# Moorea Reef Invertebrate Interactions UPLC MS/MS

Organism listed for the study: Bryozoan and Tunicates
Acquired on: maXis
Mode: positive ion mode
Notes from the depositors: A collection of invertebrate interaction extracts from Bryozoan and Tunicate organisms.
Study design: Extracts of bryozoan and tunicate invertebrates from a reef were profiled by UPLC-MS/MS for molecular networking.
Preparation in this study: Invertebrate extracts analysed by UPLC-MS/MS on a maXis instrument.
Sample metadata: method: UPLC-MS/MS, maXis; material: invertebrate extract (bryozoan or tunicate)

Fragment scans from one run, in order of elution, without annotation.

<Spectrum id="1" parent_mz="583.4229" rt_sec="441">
<mz_array>85.113 106.074 107.082 109.101 117.086 119.086 121.097 135.113 157.100 168.138 171.117 187.143 247.147 284.291</mz_array>
<intensity_array>49 50 56 54 50 89 59 85 81 53 50 49 71 100</intensity_array>
</Spectrum>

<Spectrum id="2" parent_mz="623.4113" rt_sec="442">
<mz_array>155.013 184.072 185.152 259.189 260.193 295.167 481.430 482.442 531.347 587.390 605.396 606.407 606.450 623.407</mz_array>
<intensity_array>6 8 8 41 12 10 6 6 6 7 23 7 6 100</intensity_array>
</Spectrum>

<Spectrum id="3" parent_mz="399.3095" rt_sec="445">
<mz_array>109.101 117.075 121.104 125.998 131.083 161.045 163.014 185.152 199.054 202.951 230.244 331.227 335.193 341.173</mz_array>
<intensity_array>65 71 65 60 65 61 67 61 62 69 100 65 87 65</intensity_array>
</Spectrum>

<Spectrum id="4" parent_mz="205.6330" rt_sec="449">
<mz_array>74.024 98.003 98.975 100.990 112.990 131.001 138.969 146.935 149.007 150.015 166.958 167.035 176.061 183.003</mz_array>
<intensity_array>24 31 67 51 20 100 15 18 36 18 24 19 27 20</intensity_array>
</Spectrum>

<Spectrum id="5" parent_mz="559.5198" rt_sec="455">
<mz_array>133.110 172.937 219.174 278.244 284.294 285.292 294.326 304.259 305.264 306.265 350.262 350.760 397.163 556.519</mz_array>
<intensity_array>5 5 10 24 12 6 5 100 19 6 8 5 6 8</intensity_array>
</Spectrum>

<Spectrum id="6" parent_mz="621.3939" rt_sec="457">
<mz_array>155.081 158.833 164.104 169.060 178.099 239.241 257.171 257.204 279.269 353.197 375.224 406.184 467.287 621.390</mz_array>
<intensity_array>10 12 20 10 9 9 13 10 9 10 10 11 17 100</intensity_array>
</Spectrum>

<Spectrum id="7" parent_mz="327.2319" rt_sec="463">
<mz_array>123.011 123.079 131.089 135.119 143.082 145.104 147.114 159.082 187.111 214.114 257.107 284.839 314.209 319.069</mz_array>
<intensity_array>42 46 49 51 42 41 100 40 44 45 50 42 46 54</intensity_array>
</Spectrum>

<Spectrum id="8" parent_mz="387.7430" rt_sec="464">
<mz_array>91.052 147.115 149.028 201.173 228.979 246.088 276.929 341.181 343.195 344.200 348.191 357.761 368.376 374.771</mz_array>
<intensity_array>33 64 34 34 42 46 35 100 85 34 34 35 32 34</intensity_array>
</Spectrum>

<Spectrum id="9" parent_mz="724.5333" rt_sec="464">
<mz_array>95.087 184.072 225.170 279.269 359.247 361.274 364.132 394.887 464.340 583.506 584.510 585.506 659.284 683.343</mz_array>
<intensity_array>17 100 11 14 11 30 12 11 12 18 12 14 45 32</intensity_array>
</Spectrum>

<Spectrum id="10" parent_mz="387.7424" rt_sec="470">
<mz_array>124.997 130.096 159.117 181.964 250.932 262.293 307.066 317.299 327.181 338.210 341.176 341.211 342.182 348.187</mz_array>
<intensity_array>15 20 20 15 16 19 21 17 17 16 100 15 22 18</intensity_array>
</Spectrum>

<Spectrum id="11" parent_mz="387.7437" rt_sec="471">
<mz_array>184.077 185.070 199.104 199.222 256.011 258.045 262.228 299.226 306.139 325.191 327.203 337.194 341.176 341.223</mz_array>
<intensity_array>30 28 32 29 29 35 30 38 29 30 32 29 100 28</intensity_array>
</Spectrum>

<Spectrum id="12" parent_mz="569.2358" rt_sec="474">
<mz_array>119.081 133.087 147.118 157.099 159.082 161.133 169.044 226.948 324.754 344.154 375.214 387.151 566.479 569.230</mz_array>
<intensity_array>43 41 40 41 42 44 50 44 48 45 54 46 52 100</intensity_array>
</Spectrum>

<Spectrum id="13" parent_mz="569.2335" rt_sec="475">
<mz_array>119.088 133.859 145.101 159.117 176.185 191.145 314.238 464.353 524.326 530.093 545.151 567.366 567.481 569.237</mz_array>
<intensity_array>67 44 46 49 44 45 46 50 46 47 56 46 48 100</intensity_array>
</Spectrum>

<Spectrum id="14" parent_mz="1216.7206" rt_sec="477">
<mz_array>456.725 496.247 550.633 580.415 580.881 581.417 581.484 582.417 583.467 584.347 623.404 691.313 692.322 945.855</mz_array>
<intensity_array>12 11 13 100 11 68 11 16 12 11 19 42 23 11</intensity_array>
</Spectrum>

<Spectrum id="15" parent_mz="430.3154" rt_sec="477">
<mz_array>147.118 158.964 232.223 248.154 254.019 284.154 304.148 326.976 341.175 346.064 346.156 399.878 400.774 427.473</mz_array>
<intensity_array>100 41 58 41 41 43 47 43 55 41 41 44 49 64</intensity_array>
</Spectrum>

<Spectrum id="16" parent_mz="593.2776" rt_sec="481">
<mz_array>95.085 155.086 188.114 207.114 275.148 285.188 340.312 374.155 533.247 583.430 590.526 591.246 591.522 593.273</mz_array>
<intensity_array>9 8 9 12 8 10 8 10 20 9 20 11 10 100</intensity_array>
</Spectrum>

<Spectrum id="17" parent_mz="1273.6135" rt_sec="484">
<mz_array>379.270 477.257 545.968 633.351 634.419 636.366 637.300 637.423 638.314 638.438 638.493 639.277 639.399 659.289</mz_array>
<intensity_array>23 20 20 30 20 48 100 26 44 29 20 25 48 42</intensity_array>
</Spectrum>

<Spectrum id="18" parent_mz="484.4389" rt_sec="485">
<mz_array>104.106 208.206 228.231 229.237 240.269 255.225 255.260 256.229 256.266 259.155 283.261 417.233 481.303 482.297</mz_array>
<intensity_array>51 52 82 71 52 87 82 71 72 81 74 51 100 72</intensity_array>
</Spectrum>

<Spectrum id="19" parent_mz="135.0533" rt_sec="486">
<mz_array>91.056 106.062 120.077</mz_array>
<intensity_array>57 40 100</intensity_array>
</Spectrum>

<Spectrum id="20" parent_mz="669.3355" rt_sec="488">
<mz_array>127.112 197.050 283.105 313.185 314.168 326.276 367.193 398.325 411.270 424.308 520.131 557.196 610.644 613.269</mz_array>
<intensity_array>58 52 75 49 53 49 52 48 57 49 51 100 52 66</intensity_array>
</Spectrum>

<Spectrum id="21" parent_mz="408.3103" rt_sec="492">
<mz_array>119.081 173.097 178.118 185.133 191.104 215.142 221.175 250.173 252.220 283.257 283.341 339.213 373.914 393.310</mz_array>
<intensity_array>49 63 45 32 100 39 30 70 33 31 30 71 40 39</intensity_array>
</Spectrum>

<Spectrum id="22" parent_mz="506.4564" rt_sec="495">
<mz_array>102.087 112.026 121.103 125.841 170.010 200.200 201.203 215.035 228.230 229.232 233.064 245.171 341.242 506.453</mz_array>
<intensity_array>6 6 6 6 6 49 9 6 100 30 6 7 6 27</intensity_array>
</Spectrum>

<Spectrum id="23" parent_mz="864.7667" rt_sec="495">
<mz_array>184.073 247.097 281.115 293.119 381.295 465.262 484.519 506.394 506.453 506.569 507.459 507.513 508.461 685.271</mz_array>
<intensity_array>7 5 5 4 11 4 5 7 100 5 46 5 10 5</intensity_array>
</Spectrum>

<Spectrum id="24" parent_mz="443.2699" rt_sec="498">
<mz_array>98.982 175.189 184.074 209.138 229.199 323.225 324.224 341.236 342.234 342.275 359.247 360.249 362.290 375.337</mz_array>
<intensity_array>20 20 21 26 22 31 29 83 31 22 100 31 21 26</intensity_array>
</Spectrum>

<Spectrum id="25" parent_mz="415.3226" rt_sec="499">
<mz_array>93.071 109.098 133.062 154.148 173.095 177.161 184.077 192.110 247.172 259.162 276.238 280.076 342.937 361.195</mz_array>
<intensity_array>54 100 54 61 56 55 78 55 59 62 50 57 59 50</intensity_array>
</Spectrum>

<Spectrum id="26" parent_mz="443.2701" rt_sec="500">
<mz_array>123.075 131.001 145.109 211.156 250.173 270.166 303.733 323.227 341.233 342.194 342.237 359.247 360.245 405.294</mz_array>
<intensity_array>23 25 23 29 22 23 23 34 86 22 26 100 32 24</intensity_array>
</Spectrum>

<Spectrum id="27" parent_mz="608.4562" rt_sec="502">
<mz_array>158.115 179.179 209.029 249.163 263.209 272.148 356.788 363.219 414.326 430.306 439.336 573.124 591.534 608.448</mz_array>
<intensity_array>14 14 15 14 13 13 15 27 16 14 18 15 13 100</intensity_array>
</Spectrum>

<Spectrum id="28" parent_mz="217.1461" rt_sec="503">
<mz_array>95.085 129.978 131.000 150.016 158.100</mz_array>
<intensity_array>31 32 100 38 22</intensity_array>
</Spectrum>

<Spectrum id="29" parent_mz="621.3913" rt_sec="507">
<mz_array>137.059 298.363 316.220 377.236 411.255 418.657 420.323 491.290 517.327 530.365 533.363 605.264 619.375 621.388</mz_array>
<intensity_array>14 18 15 14 14 13 16 13 16 13 13 16 50 100</intensity_array>
</Spectrum>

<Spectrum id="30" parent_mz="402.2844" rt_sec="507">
<mz_array>132.991 145.104 156.036 162.943 184.073 187.148 245.116 252.153 255.175 256.133 269.810 363.226 374.745 393.289</mz_array>
<intensity_array>60 60 74 58 100 73 58 71 60 63 68 72 67 78</intensity_array>
</Spectrum>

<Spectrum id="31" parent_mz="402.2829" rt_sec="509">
<mz_array>150.035 177.962 184.073 200.018 258.046 270.161 275.106 282.278 371.725 377.244 380.772 393.273 395.338 402.278</mz_array>
<intensity_array>57 63 84 60 63 53 61 56 79 53 56 90 57 100</intensity_array>
</Spectrum>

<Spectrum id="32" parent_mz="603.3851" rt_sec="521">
<mz_array>109.106 166.995 203.118 284.264 295.252 300.305 319.283 323.190 344.310 539.510 561.889 600.557 601.556 603.380</mz_array>
<intensity_array>24 25 25 23 24 24 25 22 42 29 40 100 47 59</intensity_array>
</Spectrum>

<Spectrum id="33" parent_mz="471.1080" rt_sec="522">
<mz_array>117.058 129.147 172.114 184.205 189.086 212.237 216.238 229.242 230.246 239.152 283.264 284.293 300.142 362.180</mz_array>
<intensity_array>45 43 100 40 55 40 47 38 71 41 72 39 40 44</intensity_array>
</Spectrum>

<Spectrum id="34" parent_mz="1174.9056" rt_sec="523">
<mz_array>276.949 364.253 386.427 512.509 534.484 534.560 535.495 535.539 536.491 607.401 660.399 663.402 665.411 904.469</mz_array>
<intensity_array>9 8 8 11 100 8 12 11 12 10 8 30 10 9</intensity_array>
</Spectrum>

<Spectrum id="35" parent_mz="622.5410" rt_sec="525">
<mz_array>119.083 141.064 154.868 157.104 163.108 175.155 203.144 268.205 311.293 355.301 515.316 517.445 620.498 622.537</mz_array>
<intensity_array>31 31 34 37 28 29 32 27 34 28 29 27 36 100</intensity_array>
</Spectrum>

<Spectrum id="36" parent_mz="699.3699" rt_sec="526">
<mz_array>110.058 125.002 184.072 187.070 249.168 274.272 348.170 395.232 444.305 559.505 593.295 593.874 607.295 661.390</mz_array>
<intensity_array>32 39 100 42 31 39 33 34 36 35 37 36 35 43</intensity_array>
</Spectrum>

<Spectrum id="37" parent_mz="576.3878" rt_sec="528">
<mz_array>135.934 158.964 161.090 171.117 241.186 254.137 254.978 283.263 284.252 463.377 481.233 573.521 574.536 576.380</mz_array>
<intensity_array>27 31 28 29 31 30 30 46 28 28 29 42 46 100</intensity_array>
</Spectrum>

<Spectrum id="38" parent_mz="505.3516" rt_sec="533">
<mz_array>57.000 111.079 146.047 155.815 169.085 173.118 200.139 222.142 249.107 250.108 279.078 466.327 502.363 505.345</mz_array>
<intensity_array>12 11 10 12 11 12 12 13 100 15 15 10 10 57</intensity_array>
</Spectrum>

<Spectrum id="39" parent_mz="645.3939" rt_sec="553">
<mz_array>158.964 265.197 273.169 313.333 358.322 381.423 447.313 493.300 585.363 586.370 588.467 589.409 642.507 645.386</mz_array>
<intensity_array>30 35 35 37 28 29 30 32 51 41 29 32 37 100</intensity_array>
</Spectrum>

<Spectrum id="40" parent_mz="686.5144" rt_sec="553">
<mz_array>135.119 141.069 145.099 155.103 158.102 219.141 226.948 249.214 279.264 305.218 312.322 323.258 324.257 357.363</mz_array>
<intensity_array>24 24 24 26 25 24 29 33 54 26 35 100 33 24</intensity_array>
</Spectrum>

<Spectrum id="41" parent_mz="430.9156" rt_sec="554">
<mz_array>106.961 158.964 185.078 226.951 253.190 268.892 300.286 311.301 359.184 409.304 428.229 428.274 429.263 429.310</mz_array>
<intensity_array>29 100 30 95 34 24 25 22 24 35 37 30 28 22</intensity_array>
</Spectrum>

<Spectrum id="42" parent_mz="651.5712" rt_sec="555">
<mz_array>115.088 116.080 185.176 225.161 244.925 249.111 344.308 351.294 352.291 355.288 369.313 510.689 590.409 651.567</mz_array>
<intensity_array>86 42 47 44 62 68 44 77 51 39 58 39 61 100</intensity_array>
</Spectrum>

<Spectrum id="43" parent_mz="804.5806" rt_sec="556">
<mz_array>125.000 146.986 184.027 184.072 186.075 226.949 362.930 430.913 562.526 736.521 742.553 801.618 802.553 804.580</mz_array>
<intensity_array>6 5 6 100 6 12 6 6 7 6 5 6 13 6</intensity_array>
</Spectrum>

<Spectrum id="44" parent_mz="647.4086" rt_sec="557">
<mz_array>109.107 115.087 158.092 237.230 243.937 279.255 351.298 369.310 586.365 587.385 588.387 602.122 645.391 647.406</mz_array>
<intensity_array>9 10 11 18 11 12 12 11 13 47 17 10 11 100</intensity_array>
</Spectrum>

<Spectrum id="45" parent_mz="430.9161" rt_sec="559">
<mz_array>90.973 123.079 146.119 157.099 158.112 158.966 184.070 226.953 245.081 311.299 312.288 344.333 376.325 429.317</mz_array>
<intensity_array>29 24 18 14 28 18 46 100 26 24 16 28 24 21</intensity_array>
</Spectrum>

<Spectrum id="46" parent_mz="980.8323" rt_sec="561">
<mz_array>135.114 256.272 288.071 352.898 438.202 441.291 447.472 462.242 562.514 563.517 563.565 563.625 564.516 937.975</mz_array>
<intensity_array>8 8 7 8 6 12 7 8 100 37 6 9 14 7</intensity_array>
</Spectrum>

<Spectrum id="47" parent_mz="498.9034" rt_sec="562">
<mz_array>137.075 148.034 158.963 159.973 187.062 214.985 226.952 226.974 258.276 399.191 403.079 416.218 497.356 497.396</mz_array>
<intensity_array>30 42 100 27 30 31 85 26 27 27 33 27 30 28</intensity_array>
</Spectrum>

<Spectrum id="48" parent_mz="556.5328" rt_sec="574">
<mz_array>163.073 270.284 283.262 284.268 297.280 298.283 302.305 311.295 312.296 313.300 553.640 554.551 554.625 556.532</mz_array>
<intensity_array>5 13 39 11 7 5 5 100 38 8 6 28 6 17</intensity_array>
</Spectrum>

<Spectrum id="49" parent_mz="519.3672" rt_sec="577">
<mz_array>129.055 150.069 156.847 163.152 226.951 233.155 279.162 361.261 407.242 408.247 516.441 517.439 517.465 519.366</mz_array>
<intensity_array>9 7 7 7 9 8 8 8 22 14 8 17 10 100</intensity_array>
</Spectrum>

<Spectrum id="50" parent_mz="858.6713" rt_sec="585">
<mz_array>137.061 158.959 168.086 277.048 319.247 362.930 745.536 786.538 787.538 794.592 798.594 823.540 854.662 858.666</mz_array>
<intensity_array>24 22 24 21 25 29 23 37 38 21 32 29 22 100</intensity_array>
</Spectrum>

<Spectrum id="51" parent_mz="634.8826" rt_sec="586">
<mz_array>147.082 158.966 173.089 210.039 226.950 265.203 294.934 325.198 328.326 335.253 362.924 391.259 438.252 602.468</mz_array>
<intensity_array>10 10 10 10 100 13 10 10 12 11 19 10 11 10</intensity_array>
</Spectrum>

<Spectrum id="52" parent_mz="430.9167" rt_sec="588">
<mz_array>89.057 158.963 168.084 195.042 226.950 248.130 268.134 291.236 311.295 312.285 317.204 366.177 429.301 429.346</mz_array>
<intensity_array>23 100 25 21 43 16 19 19 24 16 20 17 16 20</intensity_array>
</Spectrum>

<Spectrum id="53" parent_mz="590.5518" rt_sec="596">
<mz_array>98.052 241.226 283.263 284.294 285.299 312.327 334.238 336.322 338.340 363.229 363.267 521.329 587.485 590.550</mz_array>
<intensity_array>11 12 53 60 23 32 13 11 48 11 11 11 30 100</intensity_array>
</Spectrum>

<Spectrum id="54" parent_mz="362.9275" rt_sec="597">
<mz_array>121.059 158.960 194.096 207.077 226.950 232.927 235.133 249.152 249.180 303.227 314.235 357.426 361.209 361.266</mz_array>
<intensity_array>28 100 29 42 47 27 28 35 38 29 29 27 75 57</intensity_array>
</Spectrum>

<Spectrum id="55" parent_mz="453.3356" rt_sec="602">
<mz_array>138.062 154.094 180.061 187.034 188.045 191.184 205.045 215.073 238.107 255.859 307.105 386.295 387.273 389.280</mz_array>
<intensity_array>13 10 23 100 13 19 18 14 14 13 13 10 11 11</intensity_array>
</Spectrum>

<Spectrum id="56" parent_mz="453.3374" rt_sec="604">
<mz_array>123.040 145.025 184.987 187.037 187.062 188.048 205.060 276.063 282.204 295.119 300.884 303.948 366.749 451.243</mz_array>
<intensity_array>18 18 18 100 13 12 19 18 12 18 14 13 19 13</intensity_array>
</Spectrum>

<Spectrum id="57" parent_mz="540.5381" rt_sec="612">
<mz_array>117.052 123.119 238.251 256.263 283.262 284.292 285.293 311.291 312.299 324.987 537.340 537.624 538.323 540.534</mz_array>
<intensity_array>27 22 25 35 38 100 33 76 26 22 22 54 23 92</intensity_array>
</Spectrum>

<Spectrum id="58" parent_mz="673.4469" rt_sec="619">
<mz_array>195.059 218.085 268.964 275.163 299.191 319.141 515.350 540.291 607.471 608.429 670.646 671.408 671.527 673.443</mz_array>
<intensity_array>32 31 37 33 31 31 34 31 33 34 36 36 45 100</intensity_array>
</Spectrum>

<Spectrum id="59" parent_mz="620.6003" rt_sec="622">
<mz_array>207.080 213.036 311.296 336.331 337.338 339.343 341.356 453.344 459.416 504.903 514.652 612.813 618.475 620.592</mz_array>
<intensity_array>30 31 79 53 34 48 27 28 31 30 35 30 33 100</intensity_array>
</Spectrum>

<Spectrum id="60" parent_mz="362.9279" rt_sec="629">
<mz_array>90.978 121.079 158.963 159.042 193.078 204.143 226.950 245.066 249.180 297.128 307.227 321.173 361.236 361.273</mz_array>
<intensity_array>11 11 100 11 13 9 12 12 10 11 10 12 35 40</intensity_array>
</Spectrum>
